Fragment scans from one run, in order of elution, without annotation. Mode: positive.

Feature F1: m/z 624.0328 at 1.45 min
331.954 2.3; 393.970 4.0; 413.975 2.1; 415.971 2.6; 455.987 3.7; 475.994 4.1; 477.988 4.7; 540.004 15.6; 541.010 2.1; 558.018 4.7; 622.029 100.0; 624.032 3.1

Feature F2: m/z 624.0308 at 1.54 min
393.970 3.5; 413.977 2.5; 415.971 2.7; 455.992 2.5; 475.993 2.5; 477.987 5.4; 540.005 15.0; 558.016 5.4; 622.029 100.0; 624.034 2.7

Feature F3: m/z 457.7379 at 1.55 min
116.068 30.8; 140.083 24.7; 156.077 21.7; 159.095 22.1; 173.130 21.7; 195.080 29.1; 201.084 23.4; 215.140 22.1; 216.097 22.3; 223.072 100.0; 228.093 22.3; 230.136 40.4; 255.106 23.6; 255.147 22.8; 272.170 44.9; 308.158 22.6; 327.177 24.1; 385.260 36.5

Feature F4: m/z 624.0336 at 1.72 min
291.937 2.4; 393.969 3.1; 415.972 2.1; 455.985 3.0; 475.992 3.7; 477.988 5.7; 540.006 12.6; 558.014 6.2; 622.029 100.0; 624.032 3.0

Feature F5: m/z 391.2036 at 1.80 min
120.078 24.8; 128.103 20.4; 149.021 23.4; 150.091 19.4; 156.008 16.0; 159.088 14.9; 164.109 15.1; 175.091 15.7; 182.119 16.2; 194.115 38.1; 212.127 40.3; 230.138 100.0; 307.165 21.3; 309.162 22.6; 311.158 26.0; 317.132 24.9; 327.159 14.7; 355.188 22.4

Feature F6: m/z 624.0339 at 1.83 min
331.953 2.1; 351.961 2.2; 393.971 3.8; 413.977 2.2; 415.970 2.1; 455.986 4.2; 475.991 3.7; 477.990 6.5; 540.005 16.4; 558.014 5.6; 622.029 100.0

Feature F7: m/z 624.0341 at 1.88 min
331.954 2.0; 351.958 2.1; 393.969 3.8; 413.973 2.6; 455.990 2.9; 475.995 3.5; 477.988 5.7; 540.005 13.4; 558.014 6.1; 622.029 100.0; 624.030 2.6

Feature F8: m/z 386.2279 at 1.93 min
110.070 70.8; 115.047 9.9; 120.085 12.2; 135.079 9.6; 140.069 10.1; 156.078 24.8; 167.092 9.1; 173.093 9.4; 173.127 10.0; 190.083 8.9; 191.079 10.2; 201.121 9.7; 216.110 12.9; 257.036 9.9; 322.216 10.0; 340.223 50.4; 341.215 19.3; 386.229 100.0

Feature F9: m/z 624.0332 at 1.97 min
393.971 4.0; 413.974 3.0; 415.972 2.8; 455.990 2.9; 475.993 3.0; 477.989 5.1; 540.006 16.7; 558.016 5.4; 622.029 100.0; 624.034 3.0

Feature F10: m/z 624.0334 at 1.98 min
331.951 3.0; 393.969 3.5; 413.976 2.1; 415.972 2.3; 455.987 2.0; 475.994 4.0; 477.990 6.2; 540.005 14.8; 558.016 5.8; 622.029 100.0; 624.032 2.3

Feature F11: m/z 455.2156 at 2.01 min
116.071 23.8; 136.076 24.8; 138.051 17.5; 140.069 12.5; 164.080 12.5; 166.086 15.5; 195.078 75.2; 197.108 12.5; 223.072 100.0; 224.078 16.5; 235.109 14.7; 245.117 14.3; 262.148 13.9; 280.115 16.1; 294.140 13.6; 322.132 15.4; 373.176 17.3; 421.195 14.8

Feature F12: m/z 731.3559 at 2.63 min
126.056 29.6; 170.093 25.5; 187.106 100.0; 189.085 34.7; 216.097 33.5; 217.080 34.7; 228.134 37.2; 229.153 29.4; 288.155 28.5; 329.185 32.5; 330.164 48.3; 385.171 43.7; 432.169 29.4; 444.210 26.7; 497.270 26.3; 517.256 25.5; 527.239 26.9; 545.254 86.2

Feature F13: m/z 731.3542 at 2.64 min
126.052 25.9; 155.079 19.1; 170.093 20.6; 187.107 100.0; 189.086 34.8; 216.099 30.9; 217.082 62.6; 228.132 40.2; 329.183 48.1; 384.186 21.9; 385.173 35.3; 414.162 24.5; 432.172 18.1; 444.207 29.1; 527.244 50.5; 545.256 83.0; 713.335 25.6; 714.337 24.1

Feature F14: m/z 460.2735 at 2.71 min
110.071 73.2; 136.075 33.3; 156.077 45.3; 159.112 74.7; 161.093 45.5; 166.061 29.6; 169.094 30.3; 185.099 29.6; 185.129 32.9; 187.106 100.0; 188.075 45.1; 201.122 49.1; 202.078 28.2; 269.151 30.5; 274.121 37.8; 279.170 29.6; 347.181 29.6; 374.072 30.3

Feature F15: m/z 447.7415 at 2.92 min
110.070 39.6; 120.081 48.5; 129.101 38.1; 136.075 43.7; 141.063 38.7; 149.056 38.7; 159.111 61.5; 170.086 39.8; 183.112 43.1; 187.108 60.0; 189.088 46.5; 191.103 44.6; 197.125 52.1; 198.087 100.0; 201.123 98.5; 215.137 97.2; 216.099 58.0; 272.135 42.0

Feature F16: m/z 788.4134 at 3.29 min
169.132 29.1; 186.085 20.3; 197.129 23.4; 200.136 12.2; 201.122 12.8; 282.146 26.3; 284.158 12.2; 299.169 35.3; 316.186 100.0; 403.222 20.0; 420.181 14.0; 427.226 12.4; 438.203 16.4; 455.223 35.0; 456.242 13.7; 473.241 17.2; 771.397 15.3; 788.413 63.0

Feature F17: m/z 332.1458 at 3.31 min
189.046 7.2; 191.061 11.1; 203.062 25.1; 204.070 31.6; 205.077 27.5; 231.058 62.5; 231.093 22.4; 232.060 11.5; 245.110 100.0; 246.112 18.8; 268.145 14.4; 286.135 6.3; 288.152 61.4; 289.154 13.2; 294.124 7.1; 314.133 98.9; 315.133 29.3; 332.142 78.3

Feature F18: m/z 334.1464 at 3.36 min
189.046 9.6; 191.061 11.7; 203.062 32.1; 204.069 35.5; 205.077 33.5; 231.058 79.1; 231.092 22.1; 232.060 21.1; 245.110 98.3; 246.112 28.4; 268.144 14.5; 286.135 6.6; 288.152 59.0; 289.154 21.1; 294.124 9.3; 314.133 100.0; 315.134 60.6; 332.142 84.5

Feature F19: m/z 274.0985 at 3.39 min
120.081 35.0; 123.045 20.6; 136.058 23.4; 138.092 16.7; 141.073 15.2; 148.053 25.0; 148.110 16.2; 155.061 20.6; 163.066 25.6; 191.059 14.9; 203.033 17.2; 203.063 22.5; 211.074 14.9; 231.056 100.0; 232.058 15.4; 249.067 19.8; 272.082 13.5; 274.097 29.2

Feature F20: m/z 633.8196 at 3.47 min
110.071 14.1; 159.076 19.4; 171.112 5.2; 183.148 4.7; 185.127 4.9; 187.071 19.5; 187.107 100.0; 188.110 9.3; 211.144 3.9; 235.118 5.1; 280.163 3.8; 288.152 6.6; 298.176 3.8; 300.154 19.0; 312.130 6.8; 355.175 4.2; 383.167 6.6; 593.299 4.1

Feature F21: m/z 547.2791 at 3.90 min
129.100 14.4; 130.085 13.2; 136.074 100.0; 137.078 13.5; 147.114 13.0; 180.101 15.5; 181.097 12.7; 183.146 20.9; 207.111 11.1; 233.089 11.4; 233.125 19.8; 244.163 85.2; 245.167 17.8; 251.101 25.6; 261.121 28.3; 274.085 12.2; 279.096 22.4; 454.298 20.8

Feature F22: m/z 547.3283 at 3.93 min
110.069 14.9; 119.050 21.2; 120.079 13.1; 129.100 18.6; 133.084 27.5; 136.075 75.7; 137.079 14.6; 171.110 14.6; 183.149 21.3; 233.090 20.1; 233.126 20.1; 244.164 100.0; 245.170 13.5; 251.103 38.4; 261.122 21.5; 279.098 20.6; 358.174 12.2; 454.299 20.9

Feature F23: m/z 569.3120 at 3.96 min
120.080 5.8; 129.102 7.8; 136.074 8.8; 166.086 6.0; 173.128 7.8; 197.128 4.6; 215.139 4.0; 223.106 6.2; 227.107 4.2; 229.117 4.5; 229.153 4.5; 279.135 3.8; 301.153 5.4; 324.100 4.1; 372.141 4.4; 502.207 3.9; 525.285 4.2; 569.312 100.0

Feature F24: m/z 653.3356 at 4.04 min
120.081 7.7; 129.098 3.9; 130.069 3.9; 130.103 3.9; 136.074 7.6; 147.113 4.6; 156.075 4.3; 177.113 4.0; 180.100 5.6; 201.122 4.9; 215.140 5.6; 229.151 6.4; 283.105 3.8; 335.172 4.3; 375.118 4.0; 383.118 3.7; 573.343 3.9; 653.334 100.0

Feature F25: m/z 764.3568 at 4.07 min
120.079 20.3; 184.070 11.0; 200.139 13.1; 228.135 10.4; 230.076 71.2; 231.081 13.3; 262.119 28.1; 273.120 16.3; 301.113 100.0; 302.115 18.6; 317.182 17.3; 333.153 14.2; 375.201 16.6; 448.182 25.0; 562.226 18.3; 630.286 10.8; 658.282 15.4; 675.307 30.7

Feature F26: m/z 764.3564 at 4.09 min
120.080 17.3; 200.139 13.3; 213.060 13.7; 228.132 17.6; 230.077 50.2; 262.118 21.0; 273.121 15.2; 283.111 13.8; 284.090 13.8; 301.113 100.0; 303.116 13.7; 317.184 14.9; 375.198 14.2; 448.178 26.1; 517.208 16.1; 545.197 17.5; 658.287 14.1; 675.309 22.7

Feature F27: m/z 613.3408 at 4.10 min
120.079 10.2; 129.105 7.0; 136.077 15.4; 156.077 6.9; 159.089 6.6; 164.073 6.2; 186.088 6.9; 199.183 5.8; 200.104 5.6; 215.137 12.1; 229.154 12.5; 285.152 7.0; 287.106 6.2; 301.145 7.4; 310.172 5.7; 373.172 6.3; 593.387 6.6; 613.338 100.0

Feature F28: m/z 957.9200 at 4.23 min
130.048 11.4; 136.075 18.0; 147.076 30.4; 168.062 12.0; 234.109 39.0; 262.109 11.2; 282.147 11.2; 303.132 13.0; 303.161 12.6; 321.137 14.5; 332.139 100.0; 333.142 20.3; 359.169 13.4; 412.096 13.0; 523.226 24.7; 525.231 13.2; 649.286 11.4; 692.810 11.2

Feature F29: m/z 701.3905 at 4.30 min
110.073 4.8; 120.082 10.5; 129.099 4.0; 162.094 4.7; 180.100 6.6; 188.086 4.0; 215.141 4.8; 217.154 4.7; 226.121 4.7; 227.098 3.9; 229.121 6.1; 249.118 4.2; 271.103 4.7; 288.124 4.1; 332.141 11.5; 343.162 8.1; 564.261 4.0; 701.393 100.0

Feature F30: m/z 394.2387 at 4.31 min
120.082 73.8; 129.102 97.1; 166.087 44.3; 180.102 75.5; 185.096 55.2; 201.124 36.9; 210.162 41.9; 226.155 92.1; 229.155 57.1; 231.152 38.1; 236.105 48.1; 266.169 43.1; 271.120 100.0; 295.176 60.7; 304.172 41.7; 313.186 49.3; 343.161 39.3; 394.244 38.3

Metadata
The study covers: Homo sapiens, Rattus norvegicus
Mass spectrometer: maXis
Preparation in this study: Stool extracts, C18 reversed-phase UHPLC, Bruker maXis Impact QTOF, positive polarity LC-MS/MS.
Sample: material: stool; method: C18 RP-UHPLC, positive mode, Bruker maXis Impact
Dataset: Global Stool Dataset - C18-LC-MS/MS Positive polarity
